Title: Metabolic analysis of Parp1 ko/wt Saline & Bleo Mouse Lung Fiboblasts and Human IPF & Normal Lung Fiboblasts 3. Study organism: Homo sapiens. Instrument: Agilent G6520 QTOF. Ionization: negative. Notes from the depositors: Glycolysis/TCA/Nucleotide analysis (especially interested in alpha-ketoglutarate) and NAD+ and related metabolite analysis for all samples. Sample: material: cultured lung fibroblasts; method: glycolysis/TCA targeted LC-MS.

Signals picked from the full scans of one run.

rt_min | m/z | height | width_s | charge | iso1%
7.84 | 820.519 | 1.6e3 | 25 | 1 | 57
7.84 | 794.530 | 1.2e3 | 18 | 1 | 53
7.84 | 870.621 | 1.1e3 | 24 | 1 | 62
7.84 | 818.572 | 1.0e3 | 11 | - | -
7.84 | 869.607 | 1.0e3 | 20 | - | -
7.84 | 318.098 | 7.7e2 | 9 | - | -
7.84 | 381.252 | 7.5e2 | 26 | - | -
7.85 | 354.234 | 1.5e3 | 114 | - | -
7.85 | 723.500 | 1.0e3 | 34 | - | -
7.85 | 172.960 | 1.0e3 | 5 | - | -
7.85 | 335.219 | 8.3e2 | 22 | - | -
7.87 | 797.523 | 1.3e3 | 25 | - | -
7.89 | 844.602 | 2.3e3 | 28 | 1 | 46
7.92 | 897.017 | 1.6e3 | 5 | - | -
7.92 | 241.217 | 1.2e3 | 4 | - | -
7.92 | 798.525 | 1.1e3 | 19 | - | -
7.92 | 796.020 | 1.0e3 | 101 | - | -
7.92 | 840.001 | 9.5e2 | 11 | - | -
7.92 | 593.976 | 7.7e2 | 17 | - | -
7.92 | 725.520 | 7.6e2 | 35 | - | -
7.94 | 843.593 | 3.1e3 | 31 | - | -
7.94 | 172.957 | 1.1e3 | 40 | - | -
7.94 | 201.037 | 8.1e2 | 10 | - | -
7.94 | 249.031 | 8.0e2 | 9 | - | -
7.94 | 243.181 | 7.6e2 | 25 | - | -
7.95 | 796.520 | 2.5e3 | 26 | - | -
7.95 | 428.176 | 8.2e2 | 6 | - | -
7.97 | 269.246 | 9.5e2 | 16 | - | -
7.97 | 237.090 | 9.1e2 | 13 | - | -
7.97 | 172.103 | 7.5e2 | 16 | - | -
7.99 | 241.215 | 1.5e3 | 11 | - | -
8.00 | 792.555 | 1.7e3 | 27 | 1 | 42
8.02 | 393.766 | 1.0e3 | 15 | 2 | 46
8.04 | 850.553 | 1.1e3 | 50 | - | -
8.05 | 800.542 | 1.3e3 | 20 | 1 | 59
8.05 | 701.510 | 1.3e3 | 22 | 1 | 41
8.05 | 385.245 | 1.0e3 | 17 | - | -
8.07 | 1062.017 | 1.3e3 | 189 | - | -
8.07 | 193.054 | 1.2e3 | 64 | - | -
8.07 | 208.073 | 9.6e2 | 32 | - | -
8.09 | 775.533 | 2.1e3 | 22 | 1 | 38
8.10 | 825.546 | 1.4e3 | 44 | - | -
8.10 | 116.074 | 1.2e3 | 39 | - | -
8.10 | 243.177 | 7.7e2 | 11 | - | -
8.12 | 848.540 | 1.6e3 | 24 | 1 | 59
8.12 | 772.525 | 1.3e3 | 25 | - | -
8.12 | 780.482 | 1.1e3 | 17 | - | -
8.12 | 745.509 | 9.4e2 | 54 | - | -
8.12 | 172.102 | 8.0e2 | 10 | - | -
8.12 | 121.036 | 7.7e2 | 13 | - | -
8.14 | 419.222 | 3.3e3 | 28 | 1 | 31
8.14 | 562.149 | 8.2e2 | 41 | - | -
8.15 | 406.149 | 2.7e3 | 37 | - | -
8.15 | 744.521 | 1.0e3 | 23 | - | -
8.15 | 235.180 | 9.0e2 | 27 | - | -
8.15 | 851.561 | 7.9e2 | 23 | - | -
8.17 | 462.174 | 1.8e3 | 42 | - | -
8.17 | 241.217 | 1.5e3 | 14 | - | -
8.17 | 852.568 | 9.9e2 | 28 | - | -
8.19 | 824.544 | 2.5e3 | 45 | - | -
8.19 | 285.100 | 2.0e3 | 32 | - | -
8.19 | 131.071 | 1.5e3 | 41 | - | -
8.19 | 421.218 | 1.4e3 | 22 | - | -
8.20 | 464.162 | 1.4e3 | 38 | - | -
8.20 | 701.182 | 8.1e2 | 8 | - | -
8.22 | 442.126 | 1.1e3 | 22 | 1 | 31
8.22 | 149.059 | 1.1e3 | 22 | - | -
8.22 | 792.255 | 9.1e2 | 33 | - | -
8.22 | 168.077 | 8.3e2 | 10 | - | -
8.24 | 462.171 | 1.9e3 | 12 | - | -
8.24 | 746.516 | 1.6e3 | 17 | - | -
8.24 | 192.068 | 1.0e3 | 13 | - | -
8.25 | 560.151 | 2.2e3 | 37 | - | -
8.25 | 426.197 | 1.2e3 | 32 | - | -
8.27 | 381.255 | 9.3e2 | 8 | - | -
8.27 | 269.245 | 9.0e2 | 10 | - | -
8.27 | 164.072 | 7.6e2 | 10 | - | -
8.30 | 638.252 | 1.9e3 | 28 | - | -
8.32 | 573.108 | 1.8e3 | 28 | - | -
8.32 | 171.137 | 1.7e3 | 50 | - | -
8.32 | 430.193 | 9.8e2 | 31 | - | -
8.32 | 239.078 | 8.2e2 | 15 | - | -
8.34 | 428.179 | 1.4e3 | 37 | 1 | 29
8.34 | 736.501 | 1.0e3 | 28 | - | -
8.34 | 208.071 | 9.3e2 | 26 | - | -
8.34 | 349.074 | 8.6e2 | 36 | - | -
8.34 | 701.197 | 8.4e2 | 39 | - | -
8.34 | 182.015 | 7.8e2 | 8 | - | -
8.35 | 540.140 | 1.4e3 | 34 | - | -
8.35 | 1031.014 | 1.2e3 | 283 | - | -
8.37 | 145.091 | 8.1e2 | 37 | - | -
8.39 | 541.135 | 2.6e3 | 47 | - | -
8.39 | 557.134 | 2.1e3 | 25 | - | -
8.39 | 341.000 | 1.3e3 | 40 | - | -
8.39 | 694.278 | 1.0e3 | 28 | - | -
8.39 | 177.042 | 8.5e2 | 20 | - | -
8.40 | 325.031 | 2.2e3 | 34 | 1 | 20
8.40 | 227.201 | 1.8e3 | 66 | - | -
8.40 | 171.057 | 9.6e2 | 21 | - | -
8.40 | 407.161 | 7.7e2 | 7 | - | -
8.42 | 771.239 | 2.0e3 | 32 | 1 | 42
8.42 | 172.098 | 1.2e3 | 34 | - | -
8.42 | 696.253 | 8.2e2 | 9 | - | -
8.42 | 383.119 | 7.9e2 | 12 | - | -
8.45 | 442.122 | 1.3e3 | 16 | - | -
8.45 | 121.033 | 9.7e2 | 22 | - | -
8.45 | 327.029 | 8.5e2 | 33 | - | -
8.47 | 270.077 | 1.1e3 | 12 | - | -
8.47 | 161.045 | 9.3e2 | 31 | - | -
8.47 | 444.121 | 9.3e2 | 36 | - | -
8.47 | 182.068 | 8.6e2 | 17 | - | -
8.47 | 174.992 | 8.2e2 | 30 | - | -
8.47 | 282.249 | 8.2e2 | 31 | - | -
8.47 | 188.103 | 7.9e2 | 38 | - | -
8.47 | 305.249 | 7.5e2 | 19 | - | -
8.54 | 304.052 | 3.6e3 | 45 | - | -
8.54 | 802.558 | 2.4e3 | 59 | - | -
8.54 | 117.055 | 2.0e3 | 29 | - | -
8.54 | 177.041 | 7.7e2 | 15 | - | -
8.55 | 181.069 | 3.6e3 | 36 | - | -
8.55 | 331.127 | 1.5e3 | 23 | - | -
8.55 | 551.217 | 1.3e3 | 9 | - | -
8.55 | 383.115 | 9.2e2 | 17 | - | -
8.55 | 282.252 | 7.6e2 | 37 | - | -
8.57 | 495.188 | 1.3e3 | 15 | - | -
8.57 | 430.040 | 9.6e2 | 13 | - | -
8.57 | 1008.008 | 9.3e2 | 7 | - | -
8.59 | 414.068 | 1.6e3 | 11 | - | -
8.59 | 192.066 | 1.6e3 | 43 | - | -
8.59 | 158.082 | 1.1e3 | 43 | - | -
8.59 | 199.168 | 8.3e2 | 18 | - | -
8.59 | 189.100 | 8.0e2 | 25 | - | -
8.60 | 285.105 | 1.9e3 | 17 | - | -
8.60 | 184.097 | 1.2e3 | 37 | - | -
8.60 | 163.038 | 1.1e3 | 19 | - | -
8.60 | 790.234 | 9.0e2 | 4 | - | -
8.62 | 394.086 | 2.5e3 | 24 | - | -
8.62 | 706.463 | 1.1e3 | 24 | 1 | 53
8.64 | 803.561 | 1.3e3 | 44 | - | -
8.64 | 299.000 | 1.1e3 | 83 | - | -
8.64 | 405.205 | 8.5e2 | 22 | - | -
8.65 | 247.040 | 1.8e3 | 38 | - | -
8.65 | 391.208 | 1.2e3 | 20 | - | -
8.65 | 410.127 | 1.1e3 | 22 | - | -
8.65 | 682.586 | 1.0e3 | 25 | 1 | 54
8.65 | 163.041 | 8.4e2 | 12 | - | -
8.67 | 389.204 | 2.3e3 | 52 | - | -
8.67 | 806.497 | 9.1e2 | 13 | - | -
8.69 | 886.552 | 1.1e3 | 54 | - | -
8.69 | 748.515 | 1.1e3 | 82 | - | -
8.70 | 408.149 | 1.9e3 | 21 | - | -
8.70 | 176.045 | 1.3e3 | 35 | - | -
8.70 | 658.174 | 9.4e2 | 12 | - | -
8.72 | 602.149 | 3.1e3 | 60 | 1 | 24
8.74 | 796.020 | 8.1e2 | 44 | - | -
8.74 | 660.160 | 7.8e2 | 24 | - | -
8.75 | 261.060 | 2.2e3 | 15 | - | -
8.75 | 977.193 | 1.5e3 | 53 | - | -
8.75 | 852.176 | 1.4e3 | 32 | - | -
8.75 | 631.141 | 1.4e3 | 24 | - | -
8.75 | 1046.007 | 1.3e3 | 34 | - | -
8.75 | 756.151 | 1.1e3 | 37 | - | -
8.75 | 897.025 | 1.0e3 | 13 | - | -
8.75 | 984.995 | 7.9e2 | 21 | - | -
8.75 | 113.022 | 7.6e2 | 37 | - | -
8.77 | 727.162 | 1.5e3 | 40 | - | -
8.77 | 285.104 | 1.4e3 | 13 | - | -
8.79 | 347.001 | 2.9e3 | 20 | - | -
8.79 | 1006.181 | 8.9e2 | 36 | - | -
8.79 | 1037.069 | 7.5e2 | 11 | - | -
8.80 | 979.188 | 8.9e2 | 34 | - | -
8.80 | 221.023 | 8.3e2 | 29 | - | -
8.80 | 646.047 | 8.1e2 | 28 | - | -
8.82 | 176.991 | 7.9e2 | 12 | - | -
8.84 | 1196.657 | 8.1e2 | 13 | - | -
8.85 | 348.996 | 2.2e3 | 20 | - | -
8.87 | 1062.096 | 2.1e3 | 4 | - | -
8.87 | 484.115 | 1.5e3 | 7 | - | -
8.87 | 1102.208 | 1.4e3 | 48 | 1 | 44
8.87 | 881.164 | 1.2e3 | 24 | - | -
8.87 | 1003.211 | 8.5e2 | 11 | 1 | 54
8.92 | 484.119 | 1.1e3 | 15 | - | -
8.92 | 1197.631 | 9.2e2 | 32 | - | -
8.92 | 1131.194 | 7.8e2 | 21 | - | -
8.99 | 936.593 | 1.4e3 | 13 | - | -
9.02 | 874.594 | 1.2e3 | 28 | - | -
9.02 | 881.158 | 8.8e2 | 39 | - | -
9.04 | 503.043 | 1.6e3 | 39 | - | -
9.04 | 171.136 | 1.1e3 | 6 | - | -
9.05 | 127.007 | 2.7e3 | 39 | - | -
9.07 | 1189.127 | 2.3e3 | 30 | - | -
9.07 | 627.062 | 1.3e3 | 38 | - | -
9.07 | 995.022 | 1.1e3 | 49 | - | -
9.07 | 128.003 | 1.1e3 | 8 | - | -
9.07 | 999.609 | 7.6e2 | 13 | - | -
9.09 | 1198.624 | 8.0e2 | 42 | - | -
9.10 | 629.177 | 3.6e3 | 60 | - | -
9.10 | 117.056 | 1.4e3 | 22 | - | -
9.12 | 256.237 | 2.1e3 | 6 | - | -
9.12 | 1189.628 | 1.7e3 | 30 | 1 | 50
